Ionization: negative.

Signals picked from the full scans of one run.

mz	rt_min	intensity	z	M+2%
143.891	5.25	3.0e1	-	-
306.773	5.31	6.3e1	-	-
307.773	5.31	4.8e1	-	-
308.773	5.34	5.9e1	-	-
250.935	5.34	3.0e1	-	-
300.777	5.37	4.0e1	-	-
298.780	5.37	3.5e1	-	-
303.770	5.41	3.4e1	-	-
240.857	5.46	4.1e1	-	-
248.930	5.53	3.9e1	-	-
303.775	5.54	4.0e1	-	-
299.773	5.54	3.3e1	-	-
250.933	5.54	3.2e1	-	-
301.777	5.56	3.8e1	-	-
365.710	5.56	3.4e1	-	-
305.776	5.59	5.7e1	-	-
144.891	5.63	4.2e1	-	-
302.774	5.65	6.8e1	-	-
300.779	5.66	4.1e1	-	-
300.785	5.73	3.9e1	-	-
246.849	5.73	3.3e1	-	-
304.774	5.75	7.9e1	-	-
140.894	5.80	3.1e1	-	-
494.715	5.80	3.1e1	-	-
299.776	5.83	3.4e1	-	-
146.892	5.90	4.4e1	-	-
305.775	5.94	5.8e1	-	-
250.931	5.95	3.1e1	-	-
353.091	5.99	7.7e1	-	-
302.771	5.99	7.7e1	-	-
310.768	6.02	3.6e1	-	-
308.775	6.05	6.2e1	-	-
305.772	6.05	5.9e1	-	-
304.772	6.07	6.6e1	-	-
164.887	6.11	1.2e2	-	-
240.858	6.11	3.6e1	-	-
248.930	6.12	3.4e1	-	-
143.893	6.12	3.3e1	-	-
190.881	6.14	3.1e1	-	-
364.704	6.16	3.3e1	-	-
307.771	6.17	5.2e1	-	-
270.852	6.19	3.2e1	-	-
301.776	6.31	3.2e1	-	-
308.776	6.34	5.0e1	-	-
304.775	6.36	7.7e1	-	-
137.003	6.36	3.4e1	-	-
429.779	6.38	3.1e1	-	-
300.776	6.43	3.7e1	-	-
220.824	6.45	3.2e1	-	-
298.784	6.46	4.4e1	-	-
240.856	6.46	4.4e1	-	-
102.934	6.46	3.3e1	-	-
240.859	6.48	3.6e1	-	-
303.769	6.48	3.2e1	-	-
302.777	6.50	6.8e1	-	-
270.855	6.50	3.4e1	-	-
146.893	6.55	5.8e1	-	-
301.776	6.56	3.3e1	-	-
306.777	6.60	6.9e1	-	-
308.771	6.65	5.4e1	-	-
303.774	6.65	4.4e1	-	-
144.888	6.65	3.7e1	-	-
270.851	6.65	3.5e1	-	-
364.715	6.65	3.2e1	-	-
300.781	6.68	5.1e1	-	-
240.861	6.73	3.3e1	-	-
143.893	6.75	3.7e1	-	-
248.929	6.77	3.1e1	-	-
302.776	6.80	6.6e1	-	-
307.773	6.80	4.7e1	-	-
306.774	6.85	5.9e1	-	-
240.857	6.85	3.9e1	-	-
429.783	6.89	3.1e1	-	-
250.932	6.90	3.1e1	-	-
202.883	7.02	3.0e1	-	-
305.771	7.06	5.0e1	-	-
304.773	7.13	6.8e1	-	-
220.820	7.13	3.1e1	-	-
305.776	7.14	5.2e1	-	-
301.774	7.14	3.9e1	-	-
300.775	7.14	3.5e1	-	-
298.784	7.16	3.3e1	-	-
240.859	7.19	3.3e1	-	-
304.776	7.21	6.3e1	-	-
270.856	7.26	3.2e1	-	-
310.772	7.30	3.9e1	-	-
303.778	7.31	3.3e1	-	-
242.165	7.35	4.4e1	-	-
240.855	7.36	3.5e1	-	-
364.716	7.43	3.3e1	-	-
300.783	7.47	4.3e1	-	-
310.769	7.53	3.2e1	-	-
305.776	7.55	5.3e1	-	-
301.778	7.55	3.1e1	-	-
308.771	7.57	4.4e1	-	-
304.773	7.58	7.5e1	-	-
362.718	7.58	3.3e1	-	-
306.772	7.64	6.1e1	-	-
307.775	7.69	4.0e1	-	-
270.853	7.70	3.0e1	-	-
140.895	7.72	3.3e1	-	-
303.777	7.79	4.2e1	-	-
308.767	7.82	6.0e1	-	-
305.772	7.86	5.4e1	-	-
202.886	7.89	3.6e1	-	-
248.931	7.94	3.1e1	-	-
308.773	7.96	5.3e1	-	-
310.770	7.96	3.6e1	-	-
240.858	7.99	4.3e1	-	-
300.780	7.99	3.3e1	-	-
143.891	7.99	3.1e1	-	-
302.775	8.06	6.1e1	-	-
270.854	8.06	3.1e1	-	-
161.887	8.08	1.1e2	-	-
304.770	8.13	5.8e1	-	-
307.774	8.15	5.5e1	-	-
310.773	8.16	3.3e1	-	-
160.886	8.26	1.3e2	-	-
143.892	8.26	3.4e1	-	-
308.775	8.33	4.6e1	-	-
301.777	8.33	3.3e1	-	-
302.771	8.35	5.1e1	-	-
306.773	8.40	5.8e1	-	-
270.857	8.42	3.0e1	-	-
202.888	8.54	3.4e1	-	-
190.880	8.54	3.2e1	-	-
140.893	8.55	3.3e1	-	-
308.771	8.57	4.4e1	-	-
143.893	8.59	3.3e1	-	-
305.772	8.64	4.1e1	-	-
202.884	8.64	3.3e1	-	-
304.774	8.67	6.2e1	-	-
146.893	8.67	5.3e1	-	-
144.890	8.67	3.6e1	-	-
429.787	8.71	3.4e1	-	-
200.883	8.72	3.4e1	-	-
200.886	8.74	3.5e1	-	-
307.777	8.86	3.6e1	-	-
144.893	8.89	4.1e1	-	-
429.786	8.89	3.2e1	-	-
304.777	8.91	5.2e1	-	-
300.780	8.91	3.0e1	-	-
161.887	9.00	8.5e1	-	-
303.776	9.00	3.0e1	-	-
220.820	9.01	3.2e1	-	-
305.773	9.03	4.3e1	-	-
634.990	9.05	5.0e1	-	-
143.893	9.05	3.5e1	-	-
636.997	9.06	3.9e1	-	-
306.770	9.08	4.4e1	-	-
270.856	9.10	3.6e1	-	-
159.887	9.13	1.1e2	-	-
302.774	9.13	4.9e1	-	-
240.854	9.22	3.6e1	-	-
302.778	9.25	4.9e1	-	-
240.857	9.25	3.1e1	-	-
305.771	9.28	4.0e1	-	-
300.785	9.32	3.1e1	-	-
307.775	9.32	3.1e1	-	-
304.777	9.34	4.7e1	-	-
306.774	9.37	3.7e1	-	-
270.855	9.51	3.4e1	-	-
308.770	9.52	4.1e1	-	-
240.853	9.59	3.3e1	-	-
320.748	9.61	3.1e1	-	-
306.777	9.64	4.2e1	-	-
304.774	9.66	4.6e1	-	-
429.782	9.71	3.6e1	-	-
144.887	9.74	3.2e1	-	-
302.774	9.85	4.5e1	-	-
174.857	9.85	3.0e1	-	-
300.785	9.91	3.7e1	-	-
144.889	9.95	3.9e1	-	-
270.857	9.97	3.4e1	-	-
307.770	9.97	3.3e1	-	-
304.776	10.07	4.8e1	-	-
305.775	10.12	3.2e1	-	-
308.770	10.19	3.1e1	-	-
240.858	10.24	3.0e1	-	-
143.892	10.41	3.2e1	-	-
302.776	10.44	3.8e1	-	-
102.933	10.44	3.5e1	-	-
122.964	10.54	1.1e2	-	-
302.772	10.54	3.1e1	-	-
202.885	10.58	3.6e1	-	-
302.775	10.63	3.4e1	-	-
304.776	10.70	4.2e1	-	-
240.855	10.73	3.4e1	-	-
306.768	10.73	3.1e1	-	-
202.886	10.87	3.7e1	-	-
144.886	10.88	3.0e1	-	-
174.859	11.05	3.3e1	-	-
304.775	11.12	3.2e1	-	-
340.848	11.21	3.8e1	-	-
202.886	11.31	3.9e1	-	-
102.930	11.38	3.3e1	-	-
265.137	11.63	7.8e1	-	-
265.139	11.68	1.1e2	-	-
100.963	11.75	2.1e2	1	-
174.859	11.80	3.3e1	-	-
146.893	11.85	3.6e1	-	-
270.855	11.85	3.3e1	-	-
344.846	11.85	3.0e1	-	-
174.860	11.92	3.7e1	-	-
102.931	11.99	3.6e1	-	-
144.888	11.99	3.1e1	-	-
174.858	12.16	3.4e1	-	-
160.885	12.18	7.3e1	-	-
144.890	12.21	3.1e1	-	-
174.860	12.33	3.6e1	-	-
445.219	12.50	4.2e1	-	-
174.856	12.55	4.2e1	-	-
340.849	12.65	3.1e1	-	-
202.885	12.86	4.4e1	-	-
485.266	12.91	1.2e2	1	-
311.157	12.97	3.3e1	-	-
158.887	13.11	3.5e1	-	-
485.261	13.18	6.1e1	-	-
174.857	13.28	3.6e1	-	-
161.886	13.31	4.2e1	-	-
485.269	13.33	4.4e1	-	-
202.887	13.37	3.7e1	-	-
146.892	13.50	3.6e1	-	-
176.857	13.50	3.0e1	-	-
200.884	13.65	1.1e2	-	-
202.885	13.81	3.7e1	-	-
174.857	13.81	3.2e1	-	-
159.888	13.84	3.9e1	-	-
158.886	13.94	3.1e1	-	-
156.887	14.10	3.2e1	-	-
158.889	14.22	3.1e1	-	-
159.886	14.27	4.0e1	-	-
160.888	14.39	5.0e1	-	-
447.233	14.54	4.2e1	-	-
353.186	14.61	5.4e1	-	-
159.886	14.68	3.9e1	-	-
200.885	14.73	1.0e2	-	-
353.191	14.73	3.6e1	-	-
244.851	14.78	3.5e1	-	-
158.888	14.81	4.6e1	-	-
242.892	14.83	3.4e1	-	-
160.927	14.88	6.5e1	-	-
198.888	14.91	4.9e1	-	-
180.933	14.93	7.4e1	-	-
178.938	14.98	4.5e1	-	-
158.932	14.98	4.3e1	-	-
242.855	14.98	3.9e1	-	-
164.887	15.02	4.5e1	-	-
158.885	15.07	3.8e1	-	-
244.849	15.10	3.1e1	-	-
156.889	15.17	5.1e1	-	-
160.887	15.19	6.4e1	-	-
240.859	15.19	5.6e1	-	-
325.173	15.19	5.2e1	-	-
238.858	15.24	4.8e1	-	-
262.807	15.25	3.2e1	-	-
242.857	15.29	4.0e1	-	-
325.168	15.29	3.7e1	-	-
146.894	15.29	3.4e1	-	-
457.301	15.29	3.3e1	-	-
237.859	15.34	3.3e1	-	-
198.887	15.36	3.3e1	-	-
325.174	15.37	4.2e1	-	-
158.887	15.37	4.2e1	-	-
240.856	15.44	4.7e1	-	-
164.888	15.44	4.5e1	-	-
144.889	15.49	3.4e1	-	-
159.887	15.51	6.4e1	-	-
238.859	15.51	3.5e1	-	-
240.861	15.58	5.5e1	-	-
161.887	15.59	4.4e1	-	-
113.924	15.71	3.0e1	-	-
613.373	15.73	3.0e1	-	-
199.842	15.75	3.4e1	-	-
355.145	15.76	6.7e1	-	-
160.884	15.76	4.4e1	-	-
161.890	15.80	3.3e1	-	-
485.275	15.83	3.4e1	-	-
714.153	15.85	3.5e1	-	-
325.174	15.85	3.4e1	-	-
925.195	15.88	5.0e1	-	-
713.156	15.93	6.3e1	-	-
117.922	15.97	7.8e1	-	-
160.887	15.97	4.0e1	-	-
926.210	15.98	3.9e1	-	-
116.921	16.02	2.9e2	-	-
101.929	16.02	5.4e1	-	-
164.890	16.07	3.1e1	-	-
134.890	16.09	5.0e1	-	-
714.160	16.09	3.1e1	-	-
115.914	16.15	4.4e2	-	-
113.922	16.21	4.8e1	-	-
201.849	16.21	3.3e1	-	-
218.820	16.24	3.1e1	-	-
234.811	16.43	3.6e1	-	-
200.850	16.46	1.5e2	-	-
325.172	16.46	3.8e1	-	-
199.843	16.48	7.1e1	-	-
101.929	16.49	5.3e1	-	-
278.979	16.51	3.4e1	-	-
201.850	16.56	4.9e1	-	-
325.176	16.56	3.5e1	-	-
100.928	16.58	2.5e2	-	-
383.696	16.58	3.2e1	-	-
278.977	16.65	3.6e1	-	-
182.981	16.72	4.8e1	-	-
691.514	16.77	3.7e1	-	-
397.212	16.83	5.5e1	-	-
182.979	16.97	4.5e1	-	-
926.193	16.97	3.9e1	-	-
182.982	17.04	5.1e1	-	-
219.976	17.04	3.2e1	-	-
805.590	17.07	3.7e1	-	-
485.261	17.09	3.0e1	-	-
293.168	17.12	1.3e2	-	-
925.199	17.12	6.9e1	-	-
101.929	17.14	3.9e1	-	-
691.519	17.14	3.9e1	-	-
169.981	17.17	3.3e1	-	-
278.980	17.21	4.3e1	-	-
714.158	17.24	3.6e1	-	-
117.920	17.38	3.4e1	-	-
713.156	17.41	6.0e1	-	-
485.267	17.46	5.1e1	-	-
695.519	17.46	3.6e1	-	-
925.193	17.48	8.0e1	-	-
926.209	17.48	4.5e1	-	-
789.186	17.48	3.0e1	-	-
714.161	17.53	3.4e1	-	-
714.170	17.57	4.1e1	-	-
691.514	17.57	3.3e1	-	-
441.233	17.62	3.2e1	-	-
169.869	17.63	4.5e1	-	-
626.850	17.67	3.6e1	-	-
167.870	17.67	3.5e1	-	-
520.890	17.69	8.2e1	-	-
160.905	17.69	7.6e1	-	-
656.867	17.69	3.8e1	-	-
316.937	17.70	9.4e1	-	-
158.905	17.70	7.1e1	-	-
112.980	17.72	2.6e2	-	-
248.950	17.72	1.2e2	-	-
536.868	17.72	3.6e1	-	-
157.004	17.72	3.5e1	-	-
604.852	17.74	3.8e1	-	-
180.967	17.75	4.5e1	-	-
688.807	17.75	3.1e1	-	-
763.532	17.82	9.1e1	-	-
270.856	17.82	7.3e1	-	-
122.964	17.86	8.0e1	-	-
103.916	17.89	3.3e1	-	-
102.945	17.92	9.9e1	-	-
863.395	17.92	3.3e1	-	-
572.596	17.94	3.7e1	-	-
144.892	17.96	5.3e1	-	-
336.848	17.96	3.8e1	-	-
140.895	17.96	3.6e1	-	-
214.818	17.96	3.1e1	-	-
358.704	17.97	7.7e1	-	-
146.892	17.97	6.1e1	-	-
566.609	17.97	6.0e1	-	-
567.609	17.97	5.9e1	-	-
717.495	17.97	5.0e1	-	-
298.775	17.97	4.6e1	-	-
216.821	17.97	4.3e1	-	-
296.781	17.97	4.1e1	-	-
562.598	17.97	3.8e1	-	-
163.884	17.97	3.1e1	-	-
362.705	17.99	8.7e1	-	-
357.706	17.99	6.6e1	-	-
190.878	17.99	6.2e1	-	-
518.581	17.99	6.2e1	-	-
671.519	17.99	5.8e1	-	-
355.703	17.99	5.4e1	-	-
432.649	17.99	4.6e1	-	-
546.570	17.99	4.4e1	-	-
512.590	17.99	3.9e1	-	-
545.580	17.99	3.8e1	-	-
166.885	17.99	3.2e1	-	-
361.704	18.01	9.8e1	-	-
451.662	18.01	7.3e1	-	-
516.586	18.01	6.2e1	-	-
444.664	18.01	6.0e1	-	-
549.595	18.01	4.9e1	-	-
401.696	18.01	4.4e1	-	-
218.821	18.01	4.1e1	-	-
217.819	18.01	4.1e1	-	-
787.415	18.01	3.7e1	-	-
192.882	18.01	3.3e1	-	-
306.774	18.03	1.6e2	-	-
360.709	18.03	1.0e2	-	-
303.775	18.03	9.1e1	-	-
359.705	18.03	8.2e1	-	-
402.701	18.03	5.6e1	-	-
659.481	18.03	5.5e1	-	-
601.563	18.03	5.4e1	-	-
718.518	18.03	4.4e1	-	-
188.881	18.03	4.4e1	-	-
547.587	18.03	4.3e1	-	-
143.892	18.03	3.9e1	-	-
